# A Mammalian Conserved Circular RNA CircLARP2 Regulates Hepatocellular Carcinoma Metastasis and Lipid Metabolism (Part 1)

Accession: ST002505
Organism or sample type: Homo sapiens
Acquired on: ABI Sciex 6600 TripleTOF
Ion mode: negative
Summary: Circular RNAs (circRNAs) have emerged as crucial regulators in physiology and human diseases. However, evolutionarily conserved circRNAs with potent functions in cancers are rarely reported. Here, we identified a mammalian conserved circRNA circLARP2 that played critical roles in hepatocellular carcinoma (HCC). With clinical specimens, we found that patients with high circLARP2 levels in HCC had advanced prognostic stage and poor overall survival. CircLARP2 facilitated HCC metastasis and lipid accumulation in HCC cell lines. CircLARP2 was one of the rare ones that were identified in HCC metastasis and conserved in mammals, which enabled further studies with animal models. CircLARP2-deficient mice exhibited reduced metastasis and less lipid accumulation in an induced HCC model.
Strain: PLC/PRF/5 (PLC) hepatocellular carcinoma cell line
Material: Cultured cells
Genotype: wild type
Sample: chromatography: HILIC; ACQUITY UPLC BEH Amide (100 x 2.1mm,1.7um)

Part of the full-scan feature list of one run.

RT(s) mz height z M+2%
476 836.4799 1.3e5 1 -
476 440.8900 1.2e5 - -
477 852.4594 4.2e5 1 -
477 1008.5575 2.2e5 1 -
477 796.5236 2.0e5 - -
477 1257.7366 1.9e5 1 -
477 1467.9895 1.6e5 1 -
477 1056.4224 1.5e5 - -
478 1177.7257 1.7e5 - -
478 774.4671 9.6e4 - -
478 730.4679 9.6e4 - -
479 1423.0541 4.4e5 1 33
479 975.5265 4.1e5 1 -
479 794.5597 2.3e5 - -
479 1043.5114 1.9e5 - -
479 926.5130 1.1e5 - -
480 845.5350 5.0e5 1 -
480 810.5318 3.3e5 1 -
480 1011.4881 2.8e5 1 -
480 1491.0396 2.0e5 1 -
480 965.4908 1.4e5 - -
480 756.4851 1.1e5 - -
481 916.5364 8.6e5 1 16
481 898.5640 4.6e5 1 -
481 762.5444 3.4e5 1 -
481 803.5121 3.3e5 1 -
481 1549.1030 2.9e5 1 61
481 984.5239 2.6e5 1 -
481 871.4997 2.0e5 - -
481 732.5258 2.0e5 1 -
481 745.9391 1.9e5 - -
481 710.4793 1.8e5 - -
481 830.5257 1.5e5 - -
481 890.4775 1.5e5 - -
481 829.5160 1.4e5 - -
481 746.1881 1.3e5 - -
482 875.5119 9.4e5 1 -
482 735.5247 7.6e5 1 29
482 1514.0964 5.2e5 1 42
482 943.4996 5.1e5 1 -
482 792.5431 3.8e5 1 -
482 950.5180 2.5e5 - -
482 686.4807 1.9e5 - -
482 1582.0805 1.8e5 1 64
482 1618.0892 1.4e5 - -
482 790.5327 1.4e5 - -
482 838.5196 1.2e5 - -
482 1608.0863 9.5e4 - -
483 694.5060 3.0e5 1 -
483 1507.0518 2.1e5 1 -
483 797.5264 1.8e5 - -
483 1079.4744 1.2e5 - -
483 1424.7931 1.1e5 1 -
484 1449.0686 1.1e6 1 35
484 526.4497 1.6e5 - -
484 761.5185 1.3e5 - -
484 1585.0456 1.2e5 1 -
485 1356.8049 9.7e5 1 36
485 1517.0592 4.8e5 1 49
485 828.4828 3.2e5 - -
485 704.4684 2.6e5 - -
485 748.1534 1.9e5 - -
485 862.4959 1.7e5 - -
485 896.4721 1.6e5 - -
486 1452.0306 1.1e6 1 39
486 738.4853 5.3e5 1 46
486 946.4630 4.6e5 1 -
486 1520.0192 4.2e5 1 43
486 952.4787 4.0e5 1 -
486 748.8972 2.4e5 - -
486 765.5058 2.2e5 - -
486 1511.0189 1.9e5 - -
486 800.4815 1.7e5 - -
486 1552.0631 1.7e5 - -
487 878.4748 7.1e5 1 -
487 858.5966 5.2e5 1 -
487 706.4694 3.7e5 1 -
487 763.5634 2.8e5 1 -
487 1014.4506 2.5e5 - -
487 924.5798 2.3e5 1 -
487 1588.0119 1.9e5 - -
487 744.5578 1.3e5 - -
487 689.4451 1.2e5 - -
488 1020.4675 1.8e5 - -
488 972.5908 1.4e5 - -
488 874.4637 1.2e5 - -
489 1561.0374 6.7e5 1 51
489 1537.0358 3.2e5 1 55
489 760.5521 3.0e5 1 -
489 1536.0335 1.6e5 - -
490 1153.7256 4.7e5 1 -
490 854.4983 3.4e5 - -
490 866.5206 3.3e5 1 -
490 1629.0273 3.0e5 1 67
490 915.4803 2.2e5 1 -
490 895.5381 2.0e5 1 -
490 891.4806 1.3e5 - -
492 734.4819 1.2e6 1 12
492 993.4971 8.4e5 1 20
492 987.4800 5.6e5 1 -
492 738.5138 3.9e5 1 -
492 1716.0490 3.0e5 1 -
492 712.5394 2.8e5 1 -
492 969.4987 2.6e5 - -
492 1055.4673 2.6e5 - -
492 820.5185 2.5e5 - -
492 1061.4848 2.3e5 - -
492 857.9846 2.0e5 - -
493 901.5102 1.1e6 1 17
493 758.5431 4.1e5 1 -
493 1692.0469 2.5e5 1 50
493 963.4788 1.8e5 - -
493 942.4975 1.6e5 - -
494 231.9321 8.3e5 - -
494 720.5205 1.8e5 - -
495 1587.0538 5.8e5 1 49
495 1742.0606 3.0e5 1 -
495 1655.0412 2.4e5 1 -
495 782.5583 2.4e5 - -
495 1718.0606 2.3e5 1 -
496 1478.0478 3.4e5 1 51
496 1368.8060 3.0e5 1 -
496 657.5004 2.1e5 - -
496 1564.0508 2.0e5 - -
496 759.5179 1.8e5 - -
497 1504.0637 5.1e5 1 49
497 764.5017 3.3e5 - -
497 778.5621 2.6e5 1 -
497 552.4649 2.3e5 - -
497 311.0207 2.0e5 - -
497 1035.4818 1.5e5 - -
497 766.5027 1.5e5 - -
498 1054.6571 9.8e5 1 17
498 1768.0816 9.3e5 1 51
498 1013.4963 8.6e5 1 24
498 1681.0592 4.7e5 1 54
498 1081.4831 3.3e5 1 -
498 1790.0653 2.4e5 1 46
498 645.4523 2.2e5 - -
498 818.5591 1.6e5 - -
499 1019.5127 8.8e5 1 24
499 967.4974 2.5e5 1 -
499 1617.0264 2.0e5 1 -
499 1008.6511 1.9e5 - -
499 1645.0423 1.9e5 - -
499 1088.5028 1.5e5 - -
499 1462.0165 1.4e5 - -
500 661.5314 5.4e5 1 -
500 941.4920 3.0e5 - -
500 816.4381 1.6e5 - -
500 983.4639 1.2e5 - -
501 874.5640 1.1e6 1 -
501 670.5288 4.8e5 1 -
501 1554.0786 1.6e5 1 86
501 401.0790 1.4e5 - -
501 1663.0902 1.1e5 1 -
501 1668.0360 1.1e5 - -
502 828.4825 7.4e5 1 -
502 892.5356 4.6e5 1 -
502 1086.6826 3.2e5 1 -
502 1490.0311 2.8e5 - -
502 1087.4998 2.3e5 - -
502 1241.7420 2.1e5 1 -
502 789.5396 1.8e5 - -
502 896.4696 1.8e5 - -
502 977.5407 1.5e5 - -
502 377.2742 1.0e5 - -
503 736.5172 9.9e5 1 -
503 806.5381 3.2e5 1 -
503 1287.7467 2.6e5 1 -
503 1165.7244 1.5e5 - -
503 676.4941 1.2e5 - -
504 904.4901 4.2e5 1 -
504 304.9150 2.7e5 - -
504 1572.0544 1.8e5 - -
504 826.4901 1.5e5 - -
505 719.4898 9.7e5 1 16
505 910.5074 9.6e5 1 14
505 978.4949 3.4e5 1 -
505 972.4772 3.4e5 1 -
505 780.4828 2.9e5 - -
505 248.9613 2.6e5 - -
505 1040.4650 2.0e5 - -
505 804.4826 1.5e5 - -
505 316.9486 1.5e5 - -
505 787.4769 1.4e5 - -
505 378.9196 1.3e5 - -
505 889.5151 1.1e5 - -
505 630.4525 1.1e5 - -
505 1574.0603 1.1e5 - -
505 1046.4818 9.4e4 - -
506 310.9320 2.4e5 - -
506 848.4702 1.5e5 - -
506 1640.0554 1.3e5 - -
507 830.4962 2.2e5 1 -
507 728.4521 2.0e5 - -
507 694.4328 1.3e5 - -
507 929.5348 1.2e5 - -
507 813.4479 1.1e5 - -
507 827.5057 9.8e4 - -
508 852.5669 9.0e5 1 11
508 664.4228 2.2e5 - -
508 680.4682 2.2e5 1 -
508 920.5547 1.2e5 - -
508 1590.0676 1.1e5 - -
509 895.5372 5.8e5 1 -
509 1463.0876 4.3e5 1 48
509 786.5324 3.3e5 1 -
509 1531.0760 2.5e5 1 51
509 999.4912 1.5e5 - -
509 913.5109 1.5e5 - -
509 769.5056 1.4e5 - -
509 1599.0643 1.1e5 1 -
510 1422.1093 6.5e5 1 45
510 723.5268 3.9e5 1 35
510 867.5437 3.5e5 - -
510 904.5363 2.0e5 1 -
510 813.4929 1.9e5 - -
510 1548.0853 1.5e5 1 -
510 1387.8019 1.5e5 1 -
510 878.4760 1.1e5 - -
510 996.5187 1.0e5 - -
511 869.5314 1.2e6 1 -
511 710.4798 7.4e5 1 15
511 863.5113 5.1e5 1 21
511 931.5006 3.6e5 1 -
511 937.5189 3.5e5 1 -
511 1489.1059 3.1e5 1 102
511 796.5177 1.3e5 - -
511 674.4815 1.2e5 - -
511 1433.8066 1.1e5 - -
511 1004.5111 1.0e5 - -
511 751.5480 1.0e5 - -
511 1513.1039 1.0e5 - -
511 1626.0788 9.9e4 - -
511 780.5776 9.5e4 - -
513 790.5054 8.4e5 1 -
513 821.5360 4.0e5 - -
513 706.5069 3.9e5 1 -
513 1557.0907 1.9e5 1 65
513 833.5584 1.6e5 - -
513 778.5632 1.6e5 - -
513 1005.5073 1.5e5 - -
513 671.4683 1.2e5 - -
514 765.5790 7.0e5 1 -
514 696.5446 5.3e5 1 -
514 900.5800 2.5e5 1 -
514 930.5052 1.8e5 - -
514 879.5841 1.2e5 - -
515 868.5357 1.1e6 - -
515 936.5238 3.2e5 - -
515 1125.6950 2.6e5 1 -
515 901.5101 2.4e5 - -
515 998.4925 1.4e5 - -
515 705.5577 1.0e5 - -
516 676.4948 1.0e6 1 14
516 892.6036 8.7e5 1 18
516 804.5057 5.6e5 1 -
516 846.5977 4.0e5 1 21
516 808.5543 3.8e5 1 -
516 797.5370 3.4e5 - -
516 939.5256 3.2e5 1 -
516 1079.6891 2.1e5 1 -
516 760.5247 1.5e5 - -
516 1530.0798 1.2e5 - -
516 492.3680 1.2e5 - -
516 1007.5145 1.1e5 - -
517 754.4673 8.6e5 1 -
517 952.5305 3.8e5 - -
517 854.4981 3.2e5 1 -
517 872.4925 1.9e5 - -
517 822.4559 1.9e5 1 -
517 816.4377 1.6e5 - -
517 1516.0539 1.3e5 1 -
517 1020.5164 1.2e5 - -
517 922.4860 9.9e4 - -
518 1339.7402 9.9e5 1 29
518 1581.0974 1.6e5 1 -
518 734.4939 1.0e5 - -
519 765.5333 7.5e5 - -
519 924.6302 3.5e5 1 -
519 954.5054 2.9e5 1 -
519 814.5193 2.0e5 - -
519 1261.7239 2.0e5 1 58
519 1407.7258 2.0e5 1 -
519 1604.0936 1.4e5 - -
519 1293.7340 1.4e5 1 -
519 828.5664 1.4e5 - -
519 882.5080 1.1e5 - -
520 820.5171 8.4e5 - -
520 960.5235 4.5e5 1 24
520 1466.0297 1.7e5 1 -
520 930.5511 1.5e5 - -
520 1028.5120 1.4e5 1 -
520 804.5788 1.2e5 - -
520 1554.0807 1.1e5 1 -
520 1639.0878 1.1e5 1 68
521 927.5260 9.4e5 1 15
521 804.4792 6.6e5 1 -
521 1038.6626 5.8e5 1 -
521 1152.6569 2.9e5 1 26
521 687.5468 1.7e5 1 -
521 878.6265 1.7e5 - -
521 1580.0954 1.7e5 - -
521 872.4711 1.5e5 - -
521 1022.4943 1.3e5 1 -
521 1355.7077 9.4e4 - -
522 747.5686 6.8e5 1 -
522 834.5693 2.7e5 1 -
522 995.5121 2.6e5 1 -
522 699.5478 2.0e5 - -
522 700.5426 1.6e5 - -
522 841.5370 1.2e5 - -
522 989.4962 1.1e5 - -
522 889.5147 9.9e4 - -
523 759.5686 9.7e5 1 15
523 732.5219 4.5e5 - -
523 854.5960 1.7e5 1 -
523 1577.0684 1.5e5 - -
523 1543.0809 1.4e5 - -
523 780.5789 1.0e5 - -
523 1004.5111 9.5e4 - -
524 598.5080 3.0e5 1 -
524 648.4998 2.8e5 1 -
524 782.5373 2.6e5 1 -
524 935.5710 2.1e5 1 -
524 986.5384 1.8e5 - -
524 552.5020 1.6e5 - -
525 664.4222 3.1e5 1 -
525 694.4330 2.5e5 1 -
525 540.4653 1.9e5 - -
525 1492.0606 1.6e5 1 -
525 806.5578 1.5e5 1 -
526 898.5070 6.1e5 1 -
526 918.5514 5.6e5 1 31
526 771.5213 5.5e5 - -
526 876.5786 4.7e5 - -
526 1480.0635 3.5e5 1 -
526 792.5181 3.3e5 1 -
526 752.5022 2.8e5 1 39
526 721.5056 2.5e5 - -
526 1568.0947 1.8e5 1 -
526 1549.0690 1.7e5 1 -
526 1578.0794 1.2e5 - -
526 1560.0462 1.1e5 1 -
526 1548.0491 1.1e5 - -
526 762.1463 1.0e5 - -
526 634.4117 1.0e5 - -
526 980.5211 9.9e4 - -
527 831.5539 5.7e5 1 -
527 892.4898 2.8e5 1 -
527 1518.0787 2.2e5 1 73
527 846.5328 2.1e5 - -
527 960.4769 1.8e5 - -
527 1603.0847 1.6e5 - -
527 1589.0705 1.6e5 1 82
527 1586.0639 1.2e5 1 -
527 1028.4643 1.2e5 - -
527 977.5422 1.1e5 1 -
527 876.5098 1.1e5 - -
527 645.5007 1.0e5 - -
528 915.5275 3.3e5 1 -
528 966.4942 1.4e5 - -
528 753.5358 1.0e5 - -
529 939.5255 6.2e5 1 20
529 820.5531 4.9e5 - -
529 819.5415 3.2e5 - -
529 756.5216 2.0e5 - -
529 1007.5126 1.7e5 - -
529 818.5375 1.4e5 - -
529 779.5221 1.4e5 - -
529 1001.4965 1.1e5 - -
530 953.5414 7.4e5 1 18
530 843.5437 4.4e5 1 -
530 748.4937 3.7e5 1 -
530 878.5835 2.4e5 - -
530 1297.7688 1.3e5 1 -
530 316.9488 1.1e5 - -
530 1016.5161 1.0e5 - -
531 1177.6872 5.2e5 1 25
531 877.5810 2.5e5 - -
531 880.5354 1.9e5 1 -
531 926.5956 1.6e5 - -
531 823.5480 1.5e5 - -
532 894.5508 4.4e5 1 -
532 780.4832 4.3e5 1 -
532 965.5418 2.2e5 1 -
532 815.5088 1.8e5 - -
532 1450.8096 1.8e5 1 -
532 1021.5284 1.6e5 - -
532 1099.6714 1.6e5 1 72
532 848.4690 1.4e5 - -
532 768.4824 1.3e5 - -
532 1506.0784 1.2e5 1 -
532 325.1854 1.1e5 - -
532 780.5205 1.0e5 - -
533 856.5361 1.2e6 1 -
533 784.5164 1.0e6 1 -
533 706.4842 3.5e5 1 -
533 924.5241 3.4e5 1 -
